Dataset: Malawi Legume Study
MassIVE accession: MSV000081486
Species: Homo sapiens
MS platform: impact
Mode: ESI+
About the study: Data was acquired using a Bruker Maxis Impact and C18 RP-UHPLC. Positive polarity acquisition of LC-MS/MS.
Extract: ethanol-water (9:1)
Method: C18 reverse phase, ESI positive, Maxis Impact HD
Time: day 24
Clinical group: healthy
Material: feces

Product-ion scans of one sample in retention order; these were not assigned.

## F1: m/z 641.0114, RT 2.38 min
163.040 66 | 311.991 45 | 372.008 47 | 383.808 47 | 421.383 64 | 444.072 45 | 445.052 45 | 500.115 61 | 505.989 50 | 545.062 52 | 576.958 44 | 602.019 86 | 638.774 86 | 641.003 100

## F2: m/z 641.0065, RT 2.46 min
163.040 88 | 245.941 21 | 308.197 19 | 353.813 29 | 387.324 22 | 420.212 22 | 446.115 20 | 491.452 26 | 506.585 30 | 570.973 27 | 602.025 100 | 605.645 20 | 622.028 20 | 640.998 88

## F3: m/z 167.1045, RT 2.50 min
84.958 100 | 85.959 10 | 102.972 14 | 114.027 9 | 120.981 8 | 124.087 5 | 125.987 35 | 143.996 55 | 144.075 6 | 162.009 40 | 167.107 20

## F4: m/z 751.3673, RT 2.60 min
91.041 14 | 138.058 36 | 181.098 12 | 199.110 12 | 204.091 16 | 205.091 12 | 294.183 13 | 366.138 100 | 367.141 21 | 497.567 11 | 530.343 13 | 542.515 11 | 545.292 32 | 751.358 16

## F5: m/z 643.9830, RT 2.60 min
136.074 24 | 227.109 22 | 332.225 20 | 351.974 18 | 391.900 16 | 397.003 17 | 419.983 19 | 434.493 18 | 447.015 21 | 539.583 16 | 597.959 18 | 602.005 25 | 641.009 100 | 641.504 16

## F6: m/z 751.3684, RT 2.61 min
126.055 10 | 138.055 31 | 168.064 38 | 169.069 11 | 181.104 7 | 186.078 18 | 199.106 8 | 204.086 28 | 366.139 100 | 367.140 19 | 545.291 21 | 550.081 6 | 589.291 6 | 670.838 7

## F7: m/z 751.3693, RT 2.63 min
129.053 20 | 138.059 18 | 144.069 12 | 168.067 32 | 186.073 14 | 204.087 32 | 366.142 100 | 374.033 11 | 426.231 10 | 527.278 11 | 545.295 30 | 656.154 11 | 670.336 20 | 729.937 12

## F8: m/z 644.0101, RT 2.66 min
117.078 3 | 246.114 3 | 301.694 3 | 373.959 3 | 491.944 3 | 498.001 3 | 556.103 3 | 582.008 3 | 602.022 8 | 618.992 3 | 630.997 3 | 640.909 3 | 641.001 16 | 644.012 100

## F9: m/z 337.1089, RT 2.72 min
146.934 4 | 147.041 4 | 170.995 4 | 229.160 4 | 250.939 4 | 265.059 9 | 284.958 4 | 294.031 4 | 313.205 5 | 313.376 4 | 315.883 4 | 331.218 12 | 335.138 4 | 337.106 100

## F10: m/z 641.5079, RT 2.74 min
163.038 76 | 228.011 53 | 251.067 46 | 271.944 43 | 351.941 53 | 378.966 41 | 399.077 47 | 419.005 41 | 542.025 47 | 583.109 49 | 602.018 51 | 602.125 60 | 611.997 59 | 641.505 100

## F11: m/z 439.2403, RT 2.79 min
147.044 100 | 148.045 8 | 204.103 46 | 205.102 6 | 221.130 6 | 274.192 9 | 275.175 16 | 292.200 75 | 293.207 12 | 326.242 4 | 334.881 6 | 358.018 6 | 433.234 7 | 439.240 52

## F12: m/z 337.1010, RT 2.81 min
84.041 4 | 123.835 4 | 135.121 4 | 210.947 4 | 231.760 4 | 249.138 5 | 256.978 5 | 284.118 4 | 291.966 4 | 294.087 5 | 323.975 4 | 328.659 4 | 335.152 6 | 337.104 100

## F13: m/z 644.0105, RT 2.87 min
151.070 3 | 230.114 4 | 252.939 3 | 273.027 4 | 339.179 3 | 351.046 4 | 411.062 4 | 556.176 3 | 582.006 3 | 601.089 9 | 602.023 7 | 640.999 20 | 642.008 3 | 644.011 100

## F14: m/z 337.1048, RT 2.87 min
86.100 5 | 117.035 6 | 149.064 4 | 163.037 15 | 197.102 4 | 201.003 7 | 231.833 8 | 273.130 4 | 292.034 5 | 292.919 6 | 295.039 5 | 306.208 6 | 321.119 5 | 337.103 100

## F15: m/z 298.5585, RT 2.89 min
86.097 14 | 95.090 9 | 124.991 16 | 135.044 14 | 136.049 8 | 163.038 100 | 164.045 28 | 202.071 8 | 211.028 9 | 221.085 9 | 247.084 13 | 255.017 19 | 264.135 8 | 273.030 28

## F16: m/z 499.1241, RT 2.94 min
117.032 4 | 145.029 4 | 163.039 100 | 163.988 3 | 164.048 9 | 165.039 2 | 257.100 3 | 302.996 3 | 319.078 14 | 439.223 2 | 454.731 3 | 458.021 3 | 464.857 3 | 499.130 58

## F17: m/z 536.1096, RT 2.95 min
137.062 7 | 145.030 18 | 162.974 9 | 163.041 100 | 185.020 7 | 189.011 7 | 213.008 7 | 237.011 7 | 255.016 13 | 267.002 7 | 290.219 8 | 377.079 38 | 455.101 8 | 521.122 7

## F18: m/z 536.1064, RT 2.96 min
84.079 10 | 116.069 9 | 163.040 100 | 167.062 11 | 197.057 13 | 215.060 15 | 246.950 11 | 271.053 10 | 275.020 12 | 377.087 26 | 411.045 11 | 429.065 11 | 473.510 13 | 532.803 11

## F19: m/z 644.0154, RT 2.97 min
163.042 17 | 187.112 5 | 245.930 6 | 297.017 5 | 493.055 6 | 564.582 5 | 576.075 6 | 601.007 6 | 602.018 17 | 603.045 5 | 641.006 18 | 641.441 5 | 641.493 6 | 644.010 100

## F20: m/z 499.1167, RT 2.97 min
135.047 10 | 163.040 100 | 164.050 13 | 203.084 9 | 209.911 9 | 291.008 11 | 311.138 12 | 319.086 13 | 320.098 9 | 397.063 10 | 413.154 9 | 455.985 10 | 496.673 9 | 499.124 66

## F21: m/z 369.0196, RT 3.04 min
142.094 100 | 184.939 55 | 187.027 71 | 191.001 63 | 211.903 73 | 227.927 55 | 247.934 86 | 301.129 57 | 324.014 69 | 331.160 63 | 333.381 67 | 350.004 69 | 351.028 80 | 358.007 88

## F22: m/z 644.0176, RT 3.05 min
144.100 4 | 185.083 4 | 276.071 4 | 461.396 4 | 468.160 4 | 478.013 7 | 536.062 4 | 582.018 5 | 602.015 16 | 633.133 5 | 633.844 4 | 641.001 15 | 642.025 5 | 644.010 100

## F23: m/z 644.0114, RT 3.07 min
162.072 5 | 186.072 4 | 213.016 5 | 254.926 4 | 362.400 4 | 455.984 7 | 488.677 4 | 539.208 5 | 594.449 5 | 602.021 16 | 641.014 9 | 641.202 5 | 641.505 6 | 644.013 100

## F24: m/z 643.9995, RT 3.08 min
163.040 13 | 174.996 6 | 188.035 6 | 255.019 7 | 262.965 6 | 296.036 9 | 309.978 6 | 333.977 6 | 380.780 7 | 591.102 7 | 602.028 12 | 641.004 34 | 641.502 12 | 644.008 100

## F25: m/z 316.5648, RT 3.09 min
116.045 9 | 135.045 18 | 145.027 16 | 149.060 60 | 163.037 100 | 174.972 9 | 176.068 13 | 193.040 11 | 253.078 10 | 256.099 11 | 258.920 11 | 267.993 9 | 273.032 12 | 289.119 11

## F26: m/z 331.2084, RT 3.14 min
99.985 7 | 149.060 17 | 165.019 6 | 166.008 6 | 172.096 6 | 221.065 6 | 230.968 7 | 234.907 6 | 237.084 6 | 249.094 8 | 258.995 7 | 280.971 7 | 301.211 6 | 331.209 100

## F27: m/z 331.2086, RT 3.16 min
135.045 6 | 144.101 8 | 149.062 11 | 150.062 6 | 152.956 7 | 163.040 8 | 203.060 8 | 252.045 8 | 261.971 7 | 312.097 7 | 312.256 6 | 322.661 9 | 329.188 10 | 331.209 100

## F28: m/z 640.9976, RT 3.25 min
228.942 65 | 337.022 71 | 340.084 100 | 359.941 63 | 393.274 69 | 433.181 63 | 490.172 69 | 523.309 78 | 558.181 63 | 582.016 71 | 590.218 69 | 592.953 90 | 602.022 96 | 632.091 63

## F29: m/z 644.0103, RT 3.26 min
157.018 4 | 157.098 4 | 230.998 4 | 407.906 4 | 414.992 6 | 496.853 5 | 518.006 4 | 587.133 5 | 594.702 4 | 602.021 7 | 618.995 4 | 641.018 14 | 642.007 6 | 644.014 100

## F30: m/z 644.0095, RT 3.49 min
341.871 4 | 365.901 4 | 404.973 4 | 432.266 4 | 452.123 4 | 462.414 6 | 465.140 5 | 543.018 6 | 553.452 7 | 587.875 4 | 602.021 11 | 603.009 5 | 621.897 4 | 644.007 100

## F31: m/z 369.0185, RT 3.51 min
163.050 21 | 212.911 33 | 247.944 33 | 275.151 20 | 277.049 35 | 298.172 20 | 306.960 20 | 326.722 21 | 328.999 35 | 339.133 20 | 348.002 38 | 349.004 100 | 360.020 22 | 369.017 27

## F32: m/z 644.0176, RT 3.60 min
143.123 7 | 158.063 7 | 251.918 7 | 270.926 7 | 306.061 9 | 441.995 7 | 535.994 7 | 562.003 14 | 586.270 8 | 592.878 7 | 599.023 7 | 602.009 12 | 623.287 7 | 644.012 100

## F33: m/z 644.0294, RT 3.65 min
238.859 41 | 252.118 35 | 268.984 30 | 286.949 28 | 300.019 27 | 351.328 32 | 364.967 29 | 418.912 28 | 449.042 27 | 512.956 45 | 541.215 32 | 566.037 40 | 610.300 27 | 641.007 100

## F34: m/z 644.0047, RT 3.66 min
132.083 6 | 337.095 5 | 386.980 5 | 393.017 5 | 510.968 5 | 518.000 5 | 522.288 5 | 539.317 6 | 602.024 6 | 603.031 6 | 614.383 6 | 632.967 6 | 640.997 18 | 644.010 100

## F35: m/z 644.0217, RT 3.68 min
243.091 32 | 282.015 29 | 292.169 25 | 327.940 27 | 424.166 26 | 518.007 26 | 521.176 36 | 545.110 26 | 564.207 25 | 582.651 27 | 613.143 32 | 622.022 40 | 641.017 100 | 641.505 28

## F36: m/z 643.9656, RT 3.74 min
215.138 28 | 267.119 38 | 270.058 28 | 285.960 35 | 298.831 39 | 353.011 36 | 437.253 33 | 517.920 30 | 533.885 32 | 583.014 43 | 602.039 54 | 619.993 49 | 640.998 100 | 641.510 41

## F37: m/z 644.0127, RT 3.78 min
131.961 4 | 141.089 4 | 310.235 5 | 337.104 3 | 379.098 4 | 488.057 4 | 547.172 4 | 550.139 4 | 565.953 4 | 602.022 12 | 605.357 3 | 640.998 11 | 641.517 4 | 644.012 100

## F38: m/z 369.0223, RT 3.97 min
118.879 52 | 247.934 49 | 253.027 48 | 254.935 46 | 255.985 45 | 272.173 59 | 297.994 45 | 304.873 46 | 314.925 49 | 335.121 48 | 339.908 49 | 348.737 54 | 349.007 100 | 349.092 46

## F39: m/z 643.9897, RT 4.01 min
209.121 51 | 233.000 60 | 333.955 63 | 373.956 67 | 379.272 54 | 459.104 67 | 483.256 54 | 488.705 54 | 491.688 51 | 519.987 65 | 547.072 56 | 588.413 60 | 641.507 100 | 642.020 53

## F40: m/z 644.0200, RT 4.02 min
137.002 49 | 285.051 50 | 359.124 50 | 373.276 47 | 397.310 69 | 407.008 47 | 505.857 76 | 560.372 57 | 584.690 69 | 593.399 49 | 602.030 100 | 603.000 63 | 640.986 59 | 641.502 73

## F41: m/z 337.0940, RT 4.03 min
179.070 48 | 194.913 41 | 216.953 46 | 221.042 45 | 226.012 38 | 236.067 38 | 248.947 55 | 272.980 100 | 290.884 46 | 299.238 39 | 313.207 64 | 315.977 43 | 331.214 39 | 335.187 39

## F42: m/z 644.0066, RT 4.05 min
146.104 7 | 287.944 7 | 298.132 6 | 309.710 6 | 338.340 8 | 373.693 6 | 495.982 12 | 515.409 6 | 519.019 6 | 559.614 6 | 582.033 6 | 601.148 6 | 641.524 10 | 644.014 100

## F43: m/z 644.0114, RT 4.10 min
204.091 12 | 248.993 7 | 276.346 7 | 355.173 5 | 357.076 7 | 362.661 10 | 363.422 7 | 503.065 6 | 518.007 7 | 530.144 6 | 608.115 11 | 625.807 7 | 641.500 8 | 644.011 100

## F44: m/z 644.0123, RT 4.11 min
225.015 7 | 265.943 7 | 374.107 7 | 399.829 9 | 477.154 11 | 492.989 8 | 525.618 8 | 542.091 7 | 552.525 7 | 602.021 9 | 641.010 28 | 641.529 9 | 642.246 8 | 644.010 100

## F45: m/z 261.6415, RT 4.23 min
151.077 11 | 171.024 11 | 174.094 12 | 186.077 14 | 195.108 10 | 199.092 10 | 200.107 16 | 213.096 12 | 214.115 14 | 217.067 12 | 223.116 14 | 232.124 25 | 241.130 100 | 250.134 60

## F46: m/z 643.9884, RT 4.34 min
166.944 53 | 179.013 51 | 318.074 51 | 327.178 51 | 337.112 81 | 377.086 57 | 393.311 55 | 409.125 66 | 438.276 51 | 483.421 51 | 538.952 55 | 547.615 100 | 640.992 100 | 641.506 96

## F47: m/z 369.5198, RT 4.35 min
95.083 58 | 145.086 58 | 161.034 74 | 223.988 76 | 243.929 60 | 246.929 66 | 247.927 71 | 339.003 71 | 349.006 76 | 350.001 71 | 355.307 60 | 357.434 55 | 358.004 100 | 367.204 55

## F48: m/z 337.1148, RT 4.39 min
105.016 70 | 113.961 70 | 222.992 100 | 224.940 70 | 230.843 97 | 242.035 73 | 255.098 73 | 273.011 93 | 281.105 97 | 312.907 67 | 315.941 73 | 318.920 87 | 321.198 97 | 331.204 77

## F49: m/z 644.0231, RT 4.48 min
193.081 65 | 251.949 67 | 254.936 69 | 303.005 62 | 354.923 65 | 402.093 65 | 493.148 92 | 498.363 100 | 501.034 71 | 505.463 73 | 560.477 73 | 595.865 65 | 602.020 81 | 641.005 69

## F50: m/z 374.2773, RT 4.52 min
145.100 6 | 159.116 5 | 185.133 5 | 199.148 5 | 213.163 7 | 227.179 5 | 239.180 11 | 245.154 11 | 254.205 7 | 273.185 5 | 337.254 6 | 355.263 100 | 356.267 28 | 374.277 12

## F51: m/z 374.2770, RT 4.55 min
145.103 5 | 159.117 6 | 185.132 5 | 199.148 5 | 213.164 8 | 227.179 5 | 239.182 7 | 245.154 10 | 254.204 7 | 337.254 6 | 355.263 100 | 356.268 29 | 357.271 4 | 374.280 10

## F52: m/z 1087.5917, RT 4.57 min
111.044 7 | 213.113 85 | 214.114 11 | 231.123 100 | 232.123 17 | 239.093 10 | 257.102 8 | 273.245 6 | 341.163 13 | 377.176 22 | 523.235 8 | 565.358 9 | 651.270 9 | 790.101 6

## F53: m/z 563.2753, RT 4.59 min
85.029 37 | 129.059 82 | 147.066 48 | 177.053 37 | 207.049 35 | 321.875 33 | 329.206 100 | 354.127 63 | 359.901 37 | 379.869 37 | 483.002 33 | 532.000 36 | 561.281 45 | 561.359 37

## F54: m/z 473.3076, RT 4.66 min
83.024 14 | 157.157 14 | 286.923 16 | 381.339 16 | 415.662 16 | 418.802 13 | 421.473 13 | 428.986 13 | 430.663 13 | 431.013 15 | 443.095 13 | 459.037 16 | 459.100 14 | 473.307 100

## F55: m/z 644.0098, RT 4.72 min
183.102 6 | 190.915 6 | 315.204 6 | 339.217 7 | 400.176 6 | 428.896 5 | 430.044 6 | 489.021 5 | 506.064 5 | 526.568 8 | 602.023 16 | 640.993 5 | 642.494 5 | 644.011 100

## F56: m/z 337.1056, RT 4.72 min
120.089 4 | 162.115 5 | 167.122 5 | 233.027 4 | 237.117 5 | 240.865 3 | 254.119 3 | 277.246 6 | 296.032 4 | 302.135 3 | 312.920 4 | 319.190 4 | 331.218 10 | 337.104 100

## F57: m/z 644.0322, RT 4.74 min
135.118 74 | 164.925 70 | 180.993 67 | 292.840 72 | 317.070 63 | 359.693 74 | 394.346 76 | 418.111 72 | 490.847 83 | 497.970 67 | 520.425 72 | 583.301 65 | 599.018 100 | 602.043 89

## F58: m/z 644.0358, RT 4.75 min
175.085 36 | 178.965 31 | 255.204 37 | 315.021 34 | 400.323 55 | 425.274 33 | 496.998 35 | 536.938 37 | 556.737 33 | 567.005 37 | 602.013 100 | 602.164 37 | 612.979 37 | 640.990 43

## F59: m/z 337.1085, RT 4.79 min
205.038 4 | 229.003 4 | 231.136 6 | 260.967 7 | 285.895 8 | 318.979 4 | 327.748 5 | 331.190 9 | 333.154 12 | 337.107 100

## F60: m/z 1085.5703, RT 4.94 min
111.046 14 | 135.001 10 | 147.063 13 | 213.113 100 | 224.166 9 | 231.121 34 | 257.103 13 | 389.391 10 | 539.231 20 | 640.427 9 | 649.263 14 | 666.450 13 | 887.501 11 | 1013.974 11

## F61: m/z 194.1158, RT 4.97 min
83.021 7 | 135.040 23 | 136.042 8 | 140.995 6 | 143.999 6 | 149.065 8 | 170.998 7 | 181.997 9 | 194.119 100

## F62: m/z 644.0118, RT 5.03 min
147.030 6 | 286.058 10 | 288.981 6 | 386.038 10 | 395.942 6 | 428.003 8 | 437.236 9 | 478.542 7 | 563.469 7 | 574.178 7 | 587.073 7 | 640.991 15 | 641.958 8 | 644.010 100

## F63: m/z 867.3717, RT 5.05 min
109.027 3 | 211.770 4 | 303.046 5 | 374.779 3 | 387.231 4 | 441.237 4 | 453.167 100 | 454.175 35 | 455.173 11 | 473.169 4 | 533.015 4 | 625.253 4 | 717.103 4 | 780.996 4

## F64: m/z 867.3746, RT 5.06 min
115.134 10 | 288.141 9 | 346.955 7 | 377.979 6 | 392.098 8 | 397.716 7 | 451.855 6 | 453.167 100 | 454.171 17 | 455.171 14 | 456.175 11 | 523.417 6 | 640.794 8 | 673.615 6

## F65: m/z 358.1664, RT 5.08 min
131.071 9 | 147.019 8 | 165.088 8 | 219.052 10 | 221.039 10 | 224.986 8 | 250.115 10 | 269.186 8 | 273.956 9 | 274.267 8 | 279.040 8 | 338.919 9 | 341.256 8 | 358.168 100

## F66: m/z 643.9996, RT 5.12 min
120.081 59 | 172.998 48 | 258.964 50 | 299.899 56 | 333.895 54 | 383.978 57 | 480.245 48 | 528.545 50 | 559.140 48 | 599.050 54 | 626.990 50 | 641.004 100 | 641.277 59 | 641.492 50

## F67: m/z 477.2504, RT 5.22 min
123.105 11 | 304.939 10 | 362.067 10 | 395.227 18 | 413.236 29 | 431.254 32 | 432.248 13 | 432.450 11 | 436.463 10 | 449.260 100 | 450.258 37 | 451.248 10 | 454.932 10 | 467.270 10

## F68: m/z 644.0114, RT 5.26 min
125.061 9 | 137.098 8 | 233.066 10 | 234.929 8 | 247.005 8 | 275.108 12 | 361.098 21 | 381.001 8 | 433.145 8 | 498.489 10 | 518.991 8 | 602.013 11 | 617.973 8 | 644.015 100

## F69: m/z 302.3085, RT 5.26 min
80.945 7 | 85.049 8 | 110.073 5 | 112.985 6 | 133.100 5 | 197.094 6 | 246.985 5 | 283.173 5 | 284.294 26 | 285.171 7 | 285.302 10 | 289.889 8 | 291.031 6 | 302.306 100

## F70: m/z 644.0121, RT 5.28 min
137.137 11 | 173.021 9 | 230.904 10 | 292.027 11 | 379.008 11 | 426.523 13 | 473.461 11 | 604.434 11 | 610.229 11 | 617.992 11 | 634.085 13 | 634.893 12 | 642.088 11 | 644.017 100

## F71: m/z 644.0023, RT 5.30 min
253.143 12 | 254.131 9 | 341.099 10 | 354.952 14 | 493.482 10 | 517.235 11 | 523.995 10 | 573.292 11 | 581.593 12 | 585.999 9 | 589.028 12 | 614.283 14 | 641.008 19 | 644.010 100

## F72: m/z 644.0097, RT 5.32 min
163.148 6 | 271.940 6 | 319.121 6 | 435.174 6 | 450.815 7 | 548.119 7 | 555.930 6 | 581.988 6 | 585.474 6 | 600.813 8 | 623.194 6 | 638.155 7 | 640.890 6 | 644.006 100

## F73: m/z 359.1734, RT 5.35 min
81.070 3 | 85.025 4 | 143.004 3 | 147.028 3 | 156.036 11 | 167.025 3 | 191.024 3 | 217.047 3 | 261.024 3 | 278.147 8 | 311.066 5 | 329.126 3 | 357.282 3 | 359.174 100

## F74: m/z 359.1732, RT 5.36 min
97.028 2 | 121.106 2 | 131.000 4 | 156.037 12 | 174.028 2 | 177.010 2 | 191.021 3 | 228.056 3 | 278.144 9 | 293.057 2 | 337.217 3 | 355.221 2 | 357.278 3 | 359.174 100

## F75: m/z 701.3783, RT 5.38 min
152.022 4 | 184.073 19 | 365.447 4 | 467.735 4 | 501.069 4 | 520.199 5 | 539.310 10 | 604.967 5 | 622.049 4 | 626.261 4 | 644.006 30 | 645.009 9 | 698.883 4 | 701.373 100

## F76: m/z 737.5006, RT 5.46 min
132.997 9 | 175.994 8 | 184.073 10 | 301.042 7 | 315.251 7 | 317.021 9 | 341.020 9 | 359.172 8 | 566.903 12 | 590.086 9 | 689.977 8 | 695.534 10 | 704.856 9 | 737.500 100

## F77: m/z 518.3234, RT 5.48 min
104.102 13 | 177.167 10 | 184.074 63 | 205.157 10 | 344.961 11 | 371.962 11 | 376.852 12 | 423.168 11 | 434.010 12 | 448.421 11 | 452.034 11 | 458.175 11 | 466.693 11 | 518.331 100

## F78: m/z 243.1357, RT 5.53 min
115.905 10 | 121.089 7 | 141.958 5 | 154.983 11 | 170.024 12 | 175.994 7 | 179.977 6 | 192.906 7 | 218.939 9 | 221.035 9 | 238.919 6 | 239.111 15 | 243.134 100

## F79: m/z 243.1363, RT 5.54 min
83.084 10 | 113.090 8 | 140.108 6 | 177.969 7 | 189.164 6 | 199.153 6 | 228.033 9 | 231.021 9 | 243.136 100

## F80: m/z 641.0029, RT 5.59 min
131.001 71 | 177.927 65 | 186.078 49 | 187.984 49 | 232.930 51 | 262.886 53 | 389.125 51 | 468.978 57 | 470.928 55 | 519.004 84 | 566.262 86 | 587.477 69 | 604.055 100 | 607.510 53

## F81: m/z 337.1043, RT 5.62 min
116.078 5 | 166.952 4 | 177.005 5 | 195.016 4 | 249.159 6 | 251.863 4 | 261.022 6 | 265.911 4 | 279.083 4 | 313.214 6 | 316.145 6 | 331.013 5 | 331.221 10 | 337.106 100

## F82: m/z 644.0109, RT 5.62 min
85.025 9 | 172.941 8 | 213.968 13 | 243.213 8 | 312.140 8 | 321.213 9 | 323.162 8 | 353.250 8 | 538.274 9 | 545.159 9 | 565.683 9 | 604.627 9 | 618.274 8 | 644.008 100

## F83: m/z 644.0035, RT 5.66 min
98.986 11 | 250.935 10 | 317.011 10 | 320.097 8 | 466.237 13 | 490.911 8 | 517.156 8 | 576.983 17 | 599.955 8 | 605.987 8 | 609.120 8 | 632.204 8 | 641.032 14 | 644.006 100

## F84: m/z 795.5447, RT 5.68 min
86.096 4 | 164.947 3 | 255.120 3 | 278.924 4 | 331.212 3 | 342.122 3 | 403.086 6 | 435.316 3 | 454.496 5 | 530.191 4 | 615.994 3 | 622.036 4 | 771.787 4 | 795.544 100

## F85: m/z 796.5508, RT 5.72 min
136.922 12 | 180.958 14 | 281.063 15 | 285.059 14 | 315.914 13 | 325.969 13 | 422.766 14 | 473.201 22 | 534.053 11 | 583.013 12 | 729.929 23 | 746.021 16 | 751.024 11 | 796.540 100

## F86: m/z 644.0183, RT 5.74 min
179.033 84 | 238.036 75 | 317.072 75 | 376.168 97 | 381.120 75 | 473.504 88 | 477.105 100 | 479.946 81 | 546.448 78 | 580.036 78 | 584.866 88 | 601.585 78 | 627.313 94 | 641.149 78

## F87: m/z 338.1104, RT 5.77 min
88.048 25 | 132.935 30 | 136.006 25 | 141.062 31 | 152.021 21 | 158.927 21 | 176.036 19 | 196.108 34 | 220.156 30 | 247.244 21 | 272.992 27 | 295.761 22 | 331.220 34 | 338.107 100

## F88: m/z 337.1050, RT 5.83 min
150.077 7 | 153.058 10 | 162.946 6 | 163.052 8 | 171.077 7 | 223.132 6 | 254.103 7 | 272.082 6 | 292.023 8 | 294.244 16 | 294.984 10 | 303.112 7 | 322.072 9 | 337.104 100

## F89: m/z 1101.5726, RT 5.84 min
104.108 16 | 211.095 10 | 213.112 100 | 231.122 68 | 341.165 9 | 358.164 10 | 365.262 9 | 383.277 11 | 393.177 14 | 394.175 10 | 596.410 11 | 624.138 9 | 759.121 9 | 982.930 10

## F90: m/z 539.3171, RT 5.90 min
102.054 6 | 138.919 9 | 162.116 7 | 177.059 8 | 438.215 5 | 442.524 6 | 475.276 5 | 483.251 32 | 500.971 6 | 519.355 6 | 520.353 6 | 536.415 9 | 537.133 7 | 539.319 100

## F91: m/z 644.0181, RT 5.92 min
111.042 10 | 127.042 10 | 154.938 12 | 193.127 17 | 228.175 8 | 243.032 9 | 281.041 10 | 315.065 10 | 346.054 8 | 351.088 8 | 359.261 8 | 422.221 9 | 523.828 12 | 644.017 100
